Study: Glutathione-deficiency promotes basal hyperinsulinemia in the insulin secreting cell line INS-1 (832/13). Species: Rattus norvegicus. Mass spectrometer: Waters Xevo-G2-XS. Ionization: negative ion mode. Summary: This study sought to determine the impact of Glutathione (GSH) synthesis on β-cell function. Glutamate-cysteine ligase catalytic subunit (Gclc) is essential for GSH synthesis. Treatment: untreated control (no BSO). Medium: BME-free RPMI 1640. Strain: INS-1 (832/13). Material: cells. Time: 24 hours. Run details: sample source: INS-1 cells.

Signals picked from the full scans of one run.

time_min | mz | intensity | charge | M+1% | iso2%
2.86 | 530.301 | 1.3e6 | 1 | 19 | 27
2.87 | 162.042 | 1.1e6 | 1 | 6 | -
2.87 | 881.520 | 1.4e5 | 1 | 43 | -
2.87 | 119.035 | 8.2e4 | 1 | 5 | -
2.87 | 524.278 | 4.1e5 | 1 | 21 | 26
2.88 | 528.290 | 2.9e5 | 1 | 19 | -
2.89 | 500.279 | 6.2e5 | 1 | 20 | 9
2.89 | 857.521 | 4.6e5 | 1 | 38 | -
2.93 | 478.294 | 3.6e5 | 1 | 20 | -
2.95 | 198.954 | 1.1e5 | - | - | -
2.97 | 508.339 | 1.0e5 | 1 | 21 | 4
2.98 | 558.327 | 1.3e5 | 1 | 22 | 24
2.99 | 556.317 | 1.7e5 | 1 | 23 | -
2.99 | 452.277 | 1.7e5 | 1 | 19 | 3
2.99 | 506.324 | 1.7e5 | 1 | 23 | -
3.02 | 480.308 | 2.8e5 | 1 | 19 | 3
3.02 | 530.301 | 2.8e5 | 1 | 19 | 27
3.09 | 139.985 | 1.7e6 | - | - | -
3.09 | 141.979 | 1.2e5 | 1 | 3 | 2
3.14 | 883.534 | 3.7e5 | 1 | 42 | -
3.14 | 885.549 | 3.6e5 | 1 | 39 | 10
3.16 | 857.520 | 2.4e5 | 1 | 41 | 17
3.22 | 298.070 | 1.0e5 | 1 | 9 | 31
3.30 | 352.128 | 9.0e4 | 1 | 18 | 3
3.37 | 448.306 | 6.7e5 | 1 | 23 | 3
3.37 | 130.888 | 1.5e5 | 1 | 8 | 33
3.37 | 128.890 | 1.2e5 | 1 | 9 | -
3.38 | 240.190 | 2.0e5 | - | - | -
3.38 | 267.073 | 1.3e5 | 1 | 10 | -
3.38 | 239.188 | 1.0e5 | - | - | -
3.41 | 314.208 | 3.6e5 | 1 | 13 | 2
3.41 | 166.017 | 7.8e5 | 1 | 4 | 3
3.41 | 196.028 | 1.4e5 | 1 | 5 | -
3.42 | 152.001 | 2.1e6 | 1 | 4 | 4
3.42 | 289.148 | 3.2e5 | 1 | 1 | -
3.42 | 245.060 | 2.8e5 | 1 | 9 | -
3.42 | 288.146 | 2.1e5 | - | - | -
3.42 | 279.101 | 1.3e5 | 1 | 10 | -
3.42 | 329.090 | 1.2e5 | 1 | 12 | -
3.43 | 198.954 | 1.2e5 | - | - | -
3.43 | 258.922 | 1.5e5 | - | - | -
3.44 | 443.254 | 1.1e5 | 1 | 22 | 29
3.53 | 208.061 | 1.3e5 | 1 | 9 | -
3.54 | 252.156 | 8.1e5 | - | - | -
3.54 | 190.037 | 6.8e5 | 1 | 6 | -
3.54 | 251.152 | 4.1e5 | - | - | -
3.54 | 241.118 | 9.4e4 | 1 | 10 | -
3.54 | 250.148 | 8.2e4 | - | - | -
3.54 | 134.046 | 1.1e5 | 1 | 5 | -
3.58 | 212.074 | 5.9e5 | - | - | -
3.60 | 187.041 | 3.9e5 | 1 | 5 | 3
3.76 | 245.060 | 1.5e5 | 1 | 10 | 5
3.83 | 619.288 | 1.0e5 | 1 | 28 | 10
3.94 | 526.165 | 3.6e5 | 1 | 20 | 6
3.99 | 164.072 | 2.9e6 | 1 | 13 | 1
3.99 | 147.043 | 4.3e5 | 1 | 7 | 1
4.02 | 203.082 | 1.3e6 | 1 | 9 | 1
4.04 | 367.106 | 8.9e4 | 1 | 12 | 3
4.08 | 130.088 | 2.7e6 | 1 | 10 | -
4.23 | 134.046 | 1.0e5 | - | - | -
4.24 | 130.088 | 2.7e6 | 1 | 9 | -
4.24 | 283.163 | 1.8e5 | 1 | 10 | -
4.25 | 299.138 | 2.8e6 | 1 | 16 | 8
4.26 | 637.239 | 2.9e5 | 1 | 20 | 19
4.27 | 552.150 | 1.1e5 | 1 | 17 | 19
4.27 | 566.166 | 1.7e5 | 1 | 16 | 19
4.28 | 214.049 | 2.1e5 | 1 | 7 | 6
4.29 | 228.063 | 6.2e5 | 1 | 7 | 6
4.29 | 495.090 | 9.6e4 | 1 | 14 | 19
4.31 | 424.017 | 1.3e5 | 1 | 10 | 19
4.32 | 521.994 | 9.4e4 | 1 | 12 | 27
4.33 | 218.103 | 1.1e5 | 1 | 9 | -
4.38 | 646.876 | 9.1e5 | 1 | 9 | 39
4.38 | 548.898 | 8.2e5 | 1 | 8 | 30
4.38 | 338.928 | 7.7e5 | 1 | 5 | 17
4.38 | 436.906 | 5.7e5 | 1 | 6 | 23
4.38 | 744.853 | 4.4e5 | 1 | 10 | 42
4.38 | 632.860 | 3.9e5 | 1 | 8 | 38
4.38 | 534.884 | 2.6e5 | 1 | 8 | 29
4.38 | 142.975 | 2.2e5 | 1 | 3 | 6
4.38 | 730.838 | 1.9e5 | 1 | 11 | 49
4.38 | 842.834 | 1.8e5 | 1 | 13 | 57
4.38 | 828.817 | 1.0e5 | 1 | 15 | 60
4.38 | 882.767 | 1.0e5 | 1 | 15 | 67
4.38 | 352.946 | 3.1e6 | 1 | 5 | 17
4.38 | 450.922 | 2.1e6 | 1 | 6 | 23
4.38 | 156.991 | 2.0e6 | 1 | 3 | 5
4.38 | 254.967 | 8.1e5 | 1 | 5 | 11
4.38 | 240.952 | 1.4e5 | - | - | -
4.38 | 451.135 | 9.0e4 | - | - | -
4.40 | 441.975 | 8.8e4 | 1 | 10 | 23
4.41 | 246.020 | 2.2e5 | 1 | 6 | 9
4.44 | 148.043 | 2.9e5 | 1 | 4 | 3
4.44 | 317.093 | 1.1e5 | 1 | 11 | -
4.45 | 335.049 | 2.7e5 | 1 | 9 | 12
4.48 | 134.046 | 1.1e5 | 1 | 5 | -
4.57 | 367.106 | 6.9e5 | 1 | 11 | 7
4.57 | 366.108 | 1.3e5 | - | - | -
4.59 | 271.003 | 9.2e4 | 1 | 5 | 8
4.61 | 451.139 | 1.3e5 | 1 | 16 | 6
4.63 | 124.008 | 2.4e6 | - | - | -
4.63 | 126.003 | 1.4e5 | - | - | -
4.63 | 79.956 | 1.1e5 | - | - | -
4.63 | 286.976 | 1.1e6 | 1 | 5 | 13
4.64 | 383.063 | 1.4e5 | - | - | -
4.65 | 279.043 | 4.3e5 | - | - | -
4.65 | 156.989 | 8.7e4 | 1 | 4 | 7
4.66 | 271.107 | 2.5e6 | 1 | 9 | 6
4.66 | 214.049 | 2.3e5 | 1 | 6 | 6
4.66 | 581.175 | 1.1e5 | 1 | 19 | 20
4.67 | 255.133 | 8.5e4 | 1 | 10 | -
4.67 | 116.071 | 1.6e6 | 1 | 4 | -
4.68 | 335.102 | 5.9e5 | 1 | 11 | 6
4.68 | 218.022 | 2.4e5 | 1 | 7 | 5
4.68 | 278.042 | 1.9e5 | - | - | -
4.69 | 437.051 | 2.4e5 | 1 | 14 | 12
4.69 | 343.038 | 1.8e5 | 1 | 11 | 10
4.70 | 180.066 | 2.5e6 | 1 | 8 | 1
4.70 | 399.097 | 9.4e5 | 1 | 14 | 6
4.71 | 360.129 | 3.8e5 | 1 | 13 | 2
4.71 | 179.054 | 1.1e5 | - | - | -
4.72 | 383.066 | 1.7e5 | 1 | 14 | 5
4.77 | 367.106 | 2.4e6 | 1 | 12 | 2
4.77 | 259.119 | 6.8e5 | 1 | 11 | 1
4.77 | 366.108 | 5.6e5 | - | - | -
4.77 | 326.126 | 3.9e5 | 1 | 12 | 2
4.77 | 282.134 | 1.2e5 | 1 | 13 | 2
4.77 | 206.081 | 1.1e5 | 1 | 10 | -
4.77 | 215.033 | 8.2e4 | 1 | 6 | 25
4.79 | 308.097 | 1.2e5 | 1 | 10 | 2
4.79 | 307.084 | 1.1e5 | - | - | -
4.81 | 128.038 | 3.0e6 | - | - | -
4.81 | 128.148 | 3.9e5 | - | - | -
4.81 | 295.034 | 3.0e5 | 1 | 8 | 6
4.81 | 129.037 | 3.0e5 | 1 | 8 | 1
4.81 | 128.296 | 1.0e5 | - | - | -
4.82 | 279.060 | 1.2e6 | 1 | 8 | 1
4.85 | 388.117 | 3.4e5 | 1 | 11 | 4
4.86 | 513.147 | 4.1e5 | 1 | 14 | 13
4.86 | 530.240 | 2.4e5 | 1 | 15 | -
4.89 | 237.254 | 5.9e6 | - | - | -
4.89 | 237.078 | 3.9e6 | - | - | -
4.89 | 475.192 | 8.1e5 | 1 | 14 | 7
4.90 | 238.100 | 5.6e6 | - | - | -
4.90 | 239.093 | 4.1e6 | - | - | -
4.90 | 237.447 | 1.7e6 | - | - | -
4.90 | 238.246 | 1.5e6 | - | - | -
4.90 | 240.092 | 8.2e5 | 1 | 28 | -
4.90 | 239.236 | 7.2e5 | - | - | -
4.90 | 240.231 | 2.1e5 | - | - | -
4.90 | 241.888 | 1.4e5 | - | - | -
4.90 | 239.378 | 1.0e5 | - | - | -
4.91 | 240.863 | 9.1e4 | - | - | -
4.93 | 497.177 | 5.2e6 | - | - | -
4.93 | 498.178 | 2.8e6 | - | - | -
4.93 | 499.171 | 2.0e6 | 1 | 14 | 2
4.93 | 757.254 | 1.3e6 | 1 | 22 | 13
4.93 | 497.397 | 1.1e6 | 1 | 17 | 1
4.93 | 1017.337 | 8.1e5 | 1 | 33 | 21
4.93 | 497.685 | 2.9e5 | 1 | 42 | -
4.93 | 498.503 | 2.7e5 | - | - | -
4.93 | 498.791 | 1.9e5 | - | - | -
4.94 | 579.176 | 6.1e5 | 1 | 15 | 7
4.94 | 839.259 | 3.7e5 | 1 | 23 | 14
4.94 | 921.261 | 1.2e5 | 1 | 28 | 17
4.94 | 259.073 | 1.0e5 | - | - | -
4.94 | 319.095 | 4.0e6 | 1 | 14 | 5
4.94 | 661.181 | 6.0e5 | 1 | 16 | 8
4.94 | 743.183 | 4.0e5 | 1 | 18 | 9
4.95 | 483.099 | 1.3e6 | 1 | 11 | 4
4.95 | 401.097 | 8.9e5 | 1 | 10 | 4
4.95 | 907.194 | 9.7e4 | - | - | -
4.95 | 319.420 | 8.5e4 | - | - | -
4.95 | 565.105 | 1.1e6 | 1 | 12 | 4
4.95 | 647.109 | 6.8e5 | 1 | 13 | 5
4.96 | 729.112 | 4.3e5 | 1 | 17 | 7
4.96 | 811.116 | 3.3e5 | 1 | 19 | 8
4.96 | 893.120 | 2.4e5 | 1 | 22 | 8
4.97 | 975.122 | 1.1e5 | 1 | 25 | -
4.98 | 209.004 | 1.8e5 | 1 | 5 | 2
4.98 | 358.994 | 1.1e5 | 1 | 7 | 2
4.98 | 724.986 | 1.0e5 | - | - | -
4.98 | 291.007 | 7.8e5 | 1 | 6 | -
4.98 | 127.001 | 1.7e5 | - | - | -
4.98 | 440.998 | 1.4e5 | 1 | 9 | 2
4.99 | 373.011 | 1.2e6 | 1 | 6 | 1
4.99 | 970.995 | 1.6e5 | 1 | 19 | 7
4.99 | 1053.000 | 1.5e5 | 1 | 22 | -
4.99 | 1135.003 | 1.2e5 | - | - | -
5.02 | 456.016 | 9.8e4 | - | - | -
5.03 | 223.020 | 1.3e6 | - | - | -
5.06 | 455.014 | 1.3e6 | - | - | -
5.06 | 620.024 | 2.4e5 | - | - | -
5.06 | 619.272 | 8.9e4 | - | - | -
5.07 | 537.017 | 2.0e6 | 1 | 8 | 2
5.07 | 687.009 | 4.0e5 | 1 | 12 | 4
5.07 | 605.003 | 3.3e5 | 1 | 11 | -
5.07 | 522.999 | 2.5e5 | 1 | 10 | 3
5.07 | 769.012 | 2.0e5 | 1 | 14 | 4
5.07 | 851.015 | 1.6e5 | 1 | 17 | -
